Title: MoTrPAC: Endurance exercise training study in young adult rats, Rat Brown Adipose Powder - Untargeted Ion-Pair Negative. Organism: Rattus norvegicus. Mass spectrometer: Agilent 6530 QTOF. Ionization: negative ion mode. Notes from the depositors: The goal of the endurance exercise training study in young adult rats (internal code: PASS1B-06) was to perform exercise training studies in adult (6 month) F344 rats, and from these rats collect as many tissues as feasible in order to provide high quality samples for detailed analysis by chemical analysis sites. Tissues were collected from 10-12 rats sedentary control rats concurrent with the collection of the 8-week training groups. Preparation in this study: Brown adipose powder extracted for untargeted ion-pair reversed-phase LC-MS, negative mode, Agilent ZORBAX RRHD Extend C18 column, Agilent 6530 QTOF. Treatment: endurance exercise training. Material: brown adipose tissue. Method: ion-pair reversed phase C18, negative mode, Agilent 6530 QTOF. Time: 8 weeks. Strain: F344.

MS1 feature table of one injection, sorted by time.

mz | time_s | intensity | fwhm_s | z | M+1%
335.220 | 929 | 6.8e3 | 7 | 1 | 21
821.435 | 929 | 5.9e3 | 5 | 1 | 59
1030.352 | 929 | 5.0e3 | 10 | 1 | 57
1166.695 | 929 | 4.6e3 | 6 | - | -
543.448 | 929 | 3.5e3 | 5 | 1 | 50
457.402 | 929 | 3.3e3 | 6 | - | -
409.237 | 930 | 8.3e3 | 6 | 1 | 24
338.195 | 930 | 5.3e3 | 8 | - | -
511.304 | 930 | 3.4e3 | 4 | - | -
509.147 | 930 | 2.0e3 | 6 | - | -
413.291 | 931 | 3.9e3 | 4 | 1 | 34
766.300 | 932 | 3.2e3 | 5 | - | -
568.355 | 932 | 2.3e3 | 10 | - | -
1120.669 | 932 | 2.0e3 | 4 | 1 | 67
1179.629 | 932 | 1.9e3 | 7 | - | -
568.315 | 932 | 1.8e3 | 11 | - | -
1094.653 | 933 | 3.1e3 | 5 | 1 | 56
763.326 | 933 | 2.0e3 | 5 | - | -
518.287 | 933 | 1.9e3 | 4 | - | -
521.261 | 934 | 8.2e3 | 5 | 1 | 29
483.301 | 934 | 7.1e3 | 5 | - | -
606.239 | 934 | 5.4e3 | 5 | 1 | 22
743.447 | 934 | 3.3e3 | 7 | 1 | 58
529.434 | 934 | 2.9e3 | 5 | - | -
395.262 | 934 | 2.0e3 | 10 | - | -
526.459 | 934 | 1.9e3 | 10 | - | -
527.328 | 935 | 5.4e3 | 5 | 1 | 38
691.216 | 935 | 4.4e3 | 6 | - | -
776.195 | 935 | 3.5e3 | 6 | - | -
861.170 | 935 | 2.6e3 | 7 | - | -
747.455 | 935 | 2.4e3 | 6 | - | -
946.148 | 935 | 2.0e3 | 7 | - | -
607.472 | 936 | 6.6e3 | 4 | 1 | 41
485.145 | 936 | 4.6e3 | 5 | 1 | 22
470.213 | 936 | 4.5e3 | 5 | - | -
467.239 | 936 | 3.6e3 | 5 | - | -
615.379 | 936 | 3.5e3 | 6 | 1 | 50
538.350 | 936 | 3.4e3 | 7 | 1 | 51
659.405 | 936 | 3.0e3 | 6 | 1 | 34
703.432 | 936 | 2.6e3 | 6 | 1 | 45
482.169 | 936 | 2.1e3 | 5 | - | -
62.987 | 936 | 1.9e3 | 18 | - | -
791.483 | 936 | 1.9e3 | 4 | - | -
623.417 | 937 | 7.2e3 | 7 | 1 | 38
737.488 | 937 | 4.2e3 | 5 | 1 | 35
609.351 | 937 | 3.6e3 | 6 | - | -
594.343 | 937 | 2.9e3 | 6 | - | -
464.289 | 937 | 2.9e3 | 5 | - | -
558.259 | 937 | 2.2e3 | 6 | - | -
489.276 | 937 | 1.9e3 | 6 | - | -
609.278 | 938 | 8.1e3 | 5 | 1 | 30
631.259 | 938 | 4.2e3 | 6 | - | -
466.296 | 938 | 4.0e3 | 6 | 1 | 45
716.236 | 938 | 4.0e3 | 5 | - | -
801.215 | 938 | 3.1e3 | 5 | - | -
886.193 | 938 | 2.3e3 | 6 | - | -
971.172 | 938 | 2.3e3 | 5 | - | -
656.315 | 939 | 4.6e3 | 7 | - | -
741.291 | 939 | 3.0e3 | 6 | 1 | 42
520.312 | 939 | 2.1e3 | 7 | - | -
475.246 | 939 | 1.9e3 | 6 | - | -
547.277 | 940 | 6.8e3 | 5 | 1 | 22
632.256 | 940 | 5.6e3 | 4 | 1 | 25
826.270 | 940 | 5.0e3 | 6 | 1 | 35
717.233 | 940 | 4.6e3 | 6 | 1 | 37
887.188 | 940 | 3.7e3 | 6 | 1 | 34
911.246 | 940 | 3.3e3 | 7 | 1 | 51
996.224 | 940 | 3.1e3 | 6 | 1 | 40
972.166 | 940 | 2.4e3 | 7 | - | -
1057.143 | 940 | 2.0e3 | 6 | - | -
1081.202 | 940 | 2.0e3 | 8 | 1 | 45
446.214 | 941 | 8.3e3 | 6 | 1 | 25
443.240 | 941 | 5.7e3 | 6 | - | -
461.144 | 941 | 5.6e3 | 6 | 1 | 30
802.210 | 941 | 3.8e3 | 6 | - | -
666.429 | 941 | 3.4e3 | 4 | - | -
609.526 | 941 | 3.4e3 | 5 | 1 | 53
663.458 | 941 | 3.3e3 | 5 | 1 | 47
651.079 | 941 | 2.9e3 | 25 | - | -
850.250 | 941 | 2.3e3 | 6 | - | -
883.677 | 941 | 2.1e3 | 4 | - | -
750.072 | 941 | 2.0e3 | 23 | - | -
788.591 | 941 | 2.0e3 | 5 | - | -
935.229 | 941 | 1.9e3 | 4 | - | -
299.259 | 942 | 7.2e3 | 5 | 1 | 21
449.189 | 942 | 4.9e3 | 5 | - | -
680.296 | 942 | 4.8e3 | 6 | 1 | 43
765.275 | 942 | 3.2e3 | 5 | 1 | 32
458.169 | 942 | 2.7e3 | 6 | - | -
528.216 | 942 | 2.5e3 | 5 | - | -
869.556 | 942 | 1.9e3 | 9 | 1 | 53
566.102 | 943 | 3.3e3 | 31 | 1 | 26
953.041 | 943 | 3.1e3 | 23 | 1 | 40
481.124 | 943 | 2.7e3 | 35 | - | -
714.264 | 944 | 5.2e3 | 6 | 1 | 42
711.289 | 944 | 4.3e3 | 5 | 1 | 45
1122.996 | 944 | 3.2e3 | 21 | - | -
868.064 | 944 | 2.8e3 | 24 | 1 | 35
736.057 | 945 | 3.2e3 | 22 | - | -
543.341 | 946 | 7.3e3 | 6 | 1 | 36
414.226 | 946 | 6.5e3 | 5 | - | -
565.289 | 946 | 3.6e3 | 5 | 1 | 40
650.266 | 946 | 2.5e3 | 5 | 1 | 29
735.243 | 946 | 2.2e3 | 6 | - | -
411.252 | 947 | 5.2e3 | 7 | 1 | 27
409.264 | 947 | 3.6e3 | 5 | - | -
540.366 | 947 | 3.2e3 | 6 | 1 | 37
706.311 | 947 | 2.7e3 | 6 | 1 | 37
1051.517 | 947 | 2.1e3 | 7 | 1 | 41
667.355 | 948 | 3.7e3 | 5 | 1 | 40
1108.714 | 948 | 3.3e3 | 4 | - | -
698.290 | 948 | 2.1e3 | 5 | - | -
1193.694 | 948 | 2.0e3 | 5 | - | -
1095.217 | 949 | 8.3e3 | 8 | 1 | 40
1180.195 | 949 | 7.3e3 | 8 | 1 | 31
495.302 | 949 | 2.4e3 | 60 | - | -
267.233 | 950 | 8.2e3 | 8 | 1 | 24
974.384 | 951 | 2.9e3 | 6 | 1 | 48
472.248 | 951 | 2.0e3 | 6 | - | -
665.094 | 952 | 2.7e3 | 24 | - | -
954.255 | 952 | 2.1e3 | 17 | - | -
610.373 | 953 | 4.5e3 | 7 | 1 | 50
569.358 | 953 | 4.2e3 | 6 | - | -
1038.019 | 953 | 4.2e3 | 23 | - | -
602.348 | 953 | 3.5e3 | 4 | 1 | 42
596.352 | 953 | 2.3e3 | 9 | - | -
906.012 | 953 | 2.1e3 | 23 | - | -
316.921 | 954 | 6.3e3 | 26 | - | -
877.497 | 954 | 6.1e3 | 5 | 1 | 53
715.416 | 954 | 5.4e3 | 6 | 1 | 43
755.447 | 954 | 2.8e3 | 5 | 1 | 34
821.034 | 954 | 2.3e3 | 24 | 1 | 35
1124.208 | 954 | 2.1e3 | 20 | - | -
1039.232 | 954 | 2.0e3 | 19 | - | -
433.333 | 954 | 1.9e3 | 5 | - | -
231.944 | 955 | 6.4e3 | 34 | - | -
250.145 | 955 | 4.9e3 | 5 | - | -
62.988 | 955 | 2.3e3 | 18 | - | -
744.287 | 956 | 7.0e3 | 5 | 1 | 28
829.265 | 956 | 5.3e3 | 5 | - | -
914.242 | 956 | 4.3e3 | 4 | 1 | 31
1084.198 | 956 | 3.2e3 | 4 | - | -
999.221 | 956 | 3.1e3 | 5 | - | -
1169.175 | 956 | 2.2e3 | 4 | - | -
491.323 | 956 | 2.0e3 | 49 | - | -
1075.154 | 957 | 7.1e3 | 4 | 1 | 31
1160.131 | 957 | 4.8e3 | 5 | 1 | 29
387.252 | 957 | 4.8e3 | 5 | 1 | 20
1032.367 | 957 | 3.9e3 | 8 | 1 | 55
390.227 | 957 | 3.9e3 | 6 | - | -
489.355 | 957 | 2.6e3 | 6 | - | -
983.610 | 958 | 4.2e3 | 5 | - | -
486.381 | 958 | 3.6e3 | 8 | 1 | 38
970.672 | 958 | 3.1e3 | 4 | - | -
1173.630 | 959 | 7.5e3 | 5 | 1 | 58
961.628 | 959 | 5.5e3 | 4 | 1 | 88
562.357 | 959 | 5.5e3 | 8 | - | -
543.307 | 959 | 4.6e3 | 6 | - | -
1075.712 | 959 | 3.1e3 | 5 | 1 | 49
647.292 | 959 | 2.4e3 | 6 | - | -
828.612 | 959 | 2.2e3 | 3 | 1 | 59
644.321 | 959 | 2.1e3 | 6 | - | -
835.550 | 960 | 5.9e3 | 5 | 1 | 38
415.308 | 960 | 5.1e3 | 5 | 1 | 33
500.264 | 960 | 2.5e3 | 11 | - | -
381.231 | 960 | 2.1e3 | 6 | - | -
568.363 | 961 | 6.6e3 | 6 | 1 | 31
437.267 | 961 | 4.4e3 | 8 | - | -
834.533 | 961 | 4.2e3 | 7 | - | -
752.332 | 961 | 4.0e3 | 9 | 1 | 41
749.358 | 961 | 3.5e3 | 8 | 1 | 42
789.444 | 961 | 3.0e3 | 6 | - | -
848.547 | 961 | 2.7e3 | 15 | 1 | 68
746.383 | 961 | 2.5e3 | 7 | - | -
1187.746 | 961 | 1.8e3 | 4 | - | -
1190.721 | 962 | 3.6e3 | 5 | 1 | 63
355.265 | 963 | 5.4e3 | 4 | 1 | 32
578.366 | 963 | 1.8e3 | 11 | 1 | 46
863.574 | 964 | 7.2e3 | 6 | 1 | 52
419.240 | 965 | 8.4e3 | 6 | - | -
615.457 | 965 | 5.9e3 | 5 | 1 | 49
425.188 | 965 | 4.9e3 | 6 | - | -
506.326 | 965 | 4.5e3 | 6 | 1 | 31
618.432 | 965 | 3.3e3 | 6 | - | -
504.215 | 965 | 2.5e3 | 6 | - | -
1056.818 | 965 | 2.0e3 | 4 | - | -
837.310 | 965 | 1.9e3 | 9 | - | -
811.676 | 966 | 2.9e3 | 5 | - | -
1051.517 | 966 | 2.7e3 | 17 | 1 | 49
434.170 | 966 | 2.6e3 | 7 | 1 | 33
630.386 | 966 | 2.3e3 | 4 | - | -
608.394 | 967 | 3.2e3 | 7 | 1 | 38
549.343 | 967 | 2.5e3 | 8 | - | -
611.368 | 968 | 5.1e3 | 8 | - | -
528.472 | 970 | 2.4e3 | 8 | - | -
537.490 | 971 | 3.4e3 | 7 | - | -
732.454 | 972 | 2.6e3 | 7 | 1 | 49
559.471 | 972 | 2.4e3 | 8 | 1 | 36
669.460 | 972 | 2.0e3 | 9 | - | -
854.627 | 972 | 1.9e3 | 6 | 1 | 71
635.502 | 973 | 7.4e3 | 5 | 1 | 42
416.242 | 973 | 7.2e3 | 6 | 1 | 29
445.255 | 973 | 6.9e3 | 7 | 1 | 32
413.268 | 973 | 5.9e3 | 5 | 1 | 21
670.463 | 973 | 4.5e3 | 5 | 1 | 42
611.544 | 973 | 4.4e3 | 6 | 1 | 35
667.489 | 973 | 4.1e3 | 5 | 1 | 43
460.186 | 973 | 2.7e3 | 6 | - | -
886.603 | 973 | 1.8e3 | 5 | - | -
451.205 | 974 | 5.9e3 | 7 | 1 | 29
530.233 | 974 | 2.7e3 | 5 | - | -
533.206 | 974 | 2.3e3 | 7 | - | -
771.479 | 974 | 2.0e3 | 10 | 1 | 57
527.258 | 974 | 1.8e3 | 5 | - | -
596.393 | 977 | 2.6e3 | 8 | - | -
804.225 | 978 | 4.7e3 | 6 | 1 | 31
889.203 | 978 | 3.5e3 | 6 | - | -
974.179 | 978 | 3.1e3 | 6 | 1 | 37
549.292 | 979 | 7.1e3 | 5 | 1 | 32
634.270 | 979 | 5.5e3 | 6 | 1 | 36
719.247 | 979 | 5.0e3 | 6 | 1 | 27
1059.157 | 979 | 3.1e3 | 5 | 1 | 27
578.352 | 979 | 2.9e3 | 6 | - | -
1144.135 | 979 | 2.0e3 | 5 | 1 | 39
449.945 | 979 | 1.8e3 | 5 | - | -
750.072 | 980 | 2.3e3 | 54 | - | -
459.326 | 980 | 2.2e3 | 7 | - | -
835.049 | 981 | 2.4e3 | 60 | 1 | 24
954.254 | 982 | 2.3e3 | 38 | - | -
351.251 | 982 | 2.0e3 | 7 | - | -
569.358 | 983 | 2.5e3 | 9 | - | -
492.320 | 984 | 3.2e3 | 17 | 1 | 41
623.351 | 985 | 7.4e3 | 6 | 1 | 32
445.369 | 985 | 4.6e3 | 5 | 1 | 26
391.293 | 985 | 3.1e3 | 9 | - | -
444.315 | 986 | 2.0e3 | 7 | - | -
596.393 | 987 | 4.8e3 | 7 | 1 | 35
443.248 | 987 | 4.1e3 | 5 | 1 | 48
684.346 | 987 | 2.7e3 | 7 | 1 | 39
506.244 | 987 | 2.0e3 | 6 | - | -
386.326 | 987 | 1.9e3 | 5 | - | -
62.991 | 987 | 1.9e3 | 19 | - | -
389.268 | 988 | 4.7e3 | 5 | - | -
1038.018 | 988 | 4.5e3 | 71 | 1 | 24
467.287 | 988 | 4.2e3 | 8 | 1 | 50
392.242 | 988 | 3.4e3 | 6 | 1 | 26
854.300 | 988 | 1.9e3 | 8 | 1 | 47
605.339 | 989 | 2.1e3 | 4 | - | -
357.280 | 990 | 2.1e3 | 8 | - | -
580.341 | 991 | 4.3e3 | 6 | 1 | 32
351.252 | 993 | 2.6e3 | 6 | - | -
354.226 | 993 | 2.4e3 | 6 | - | -
417.322 | 993 | 2.2e3 | 5 | - | -
852.544 | 993 | 2.0e3 | 16 | - | -
1039.231 | 995 | 2.7e3 | 39 | - | -
980.435 | 995 | 2.3e3 | 6 | 1 | 41
869.276 | 995 | 1.9e3 | 29 | - | -
716.459 | 996 | 2.3e3 | 9 | - | -
748.486 | 997 | 3.2e3 | 9 | 1 | 49
1124.209 | 997 | 2.6e3 | 29 | - | -
568.396 | 997 | 2.4e3 | 5 | 1 | 33
772.514 | 997 | 1.8e3 | 17 | - | -
459.329 | 998 | 5.7e3 | 6 | 1 | 32
571.374 | 998 | 2.8e3 | 9 | 1 | 48
793.578 | 998 | 1.9e3 | 10 | - | -
295.264 | 999 | 7.9e3 | 6 | 1 | 15
572.313 | 1000 | 4.0e3 | 7 | 1 | 33
545.282 | 1006 | 2.4e3 | 52 | 1 | 45
415.324 | 1008 | 2.4e3 | 7 | - | -
544.281 | 1010 | 5.7e3 | 61 | - | -
333.280 | 1010 | 3.4e3 | 12 | - | -
806.292 | 1011 | 7.6e3 | 5 | 1 | 26
721.315 | 1011 | 5.7e3 | 6 | 1 | 35
891.268 | 1011 | 4.2e3 | 7 | 1 | 40
976.247 | 1011 | 3.9e3 | 5 | 1 | 43
1061.224 | 1011 | 2.9e3 | 6 | 1 | 41
580.382 | 1011 | 2.9e3 | 10 | 1 | 48
1146.200 | 1011 | 2.8e3 | 6 | - | -
590.392 | 1011 | 2.3e3 | 10 | 1 | 34
633.361 | 1011 | 2.1e3 | 5 | - | -
494.329 | 1012 | 2.2e3 | 6 | - | -
369.300 | 1014 | 1.9e3 | 8 | - | -
613.384 | 1015 | 4.6e3 | 8 | - | -
610.409 | 1016 | 2.5e3 | 6 | - | -
577.376 | 1017 | 6.8e3 | 7 | 1 | 34
484.277 | 1017 | 3.4e3 | 10 | 1 | 37
662.353 | 1017 | 2.1e3 | 7 | - | -
793.533 | 1019 | 2.5e3 | 6 | - | -
862.619 | 1021 | 1.8e3 | 8 | - | -
463.289 | 1023 | 6.4e3 | 6 | 1 | 45
923.506 | 1023 | 4.3e3 | 7 | - | -
359.296 | 1023 | 2.0e3 | 8 | - | -
447.270 | 1024 | 8.4e3 | 7 | 1 | 31
465.176 | 1024 | 7.5e3 | 8 | 1 | 38
671.521 | 1024 | 6.1e3 | 5 | 1 | 58
453.220 | 1024 | 5.3e3 | 8 | 1 | 25
613.560 | 1024 | 5.0e3 | 7 | - | -
983.815 | 1024 | 4.8e3 | 7 | 1 | 66
985.830 | 1024 | 4.7e3 | 9 | 1 | 63
674.496 | 1024 | 4.1e3 | 6 | 1 | 42
895.771 | 1024 | 3.0e3 | 5 | 1 | 57
532.248 | 1024 | 2.8e3 | 7 | - | -
535.222 | 1024 | 2.5e3 | 7 | - | -
529.273 | 1024 | 2.0e3 | 7 | - | -
1011.862 | 1025 | 3.9e3 | 10 | 1 | 75
1029.873 | 1025 | 3.2e3 | 10 | 1 | 96
462.201 | 1025 | 2.8e3 | 8 | - | -
313.170 | 1025 | 2.6e3 | 94 | - | -
863.628 | 1026 | 1.9e3 | 9 | - | -
572.312 | 1028 | 4.0e3 | 11 | 1 | 39
615.535 | 1029 | 3.5e3 | 6 | - | -
593.551 | 1029 | 3.2e3 | 5 | - | -
491.192 | 1031 | 2.3e3 | 4 | - | -
605.406 | 1031 | 2.1e3 | 7 | - | -
1037.879 | 1031 | 2.0e3 | 4 | 1 | 62
641.551 | 1031 | 1.9e3 | 4 | - | -
668.405 | 1032 | 3.4e3 | 8 | - | -
877.571 | 1032 | 2.4e3 | 10 | - | -
791.519 | 1032 | 2.4e3 | 27 | - | -
473.286 | 1032 | 1.8e3 | 5 | - | -
383.317 | 1033 | 2.1e3 | 8 | - | -
876.620 | 1034 | 2.0e3 | 20 | - | -
945.491 | 1037 | 2.9e3 | 5 | - | -
776.560 | 1037 | 2.1e3 | 38 | - | -
446.331 | 1038 | 3.1e3 | 6 | - | -
684.397 | 1038 | 5.8e3 | 6 | 1 | 33
590.445 | 1038 | 4.7e3 | 6 | 1 | 44
463.289 | 1038 | 4.6e3 | 9 | - | -
606.380 | 1038 | 4.1e3 | 8 | 1 | 39
876.601 | 1038 | 2.1e3 | 5 | - | -
621.400 | 1039 | 2.7e3 | 6 | 1 | 49
877.556 | 1039 | 2.0e3 | 10 | - | -
472.347 | 1042 | 3.5e3 | 7 | 1 | 41
297.280 | 1044 | 7.3e3 | 6 | 1 | 19
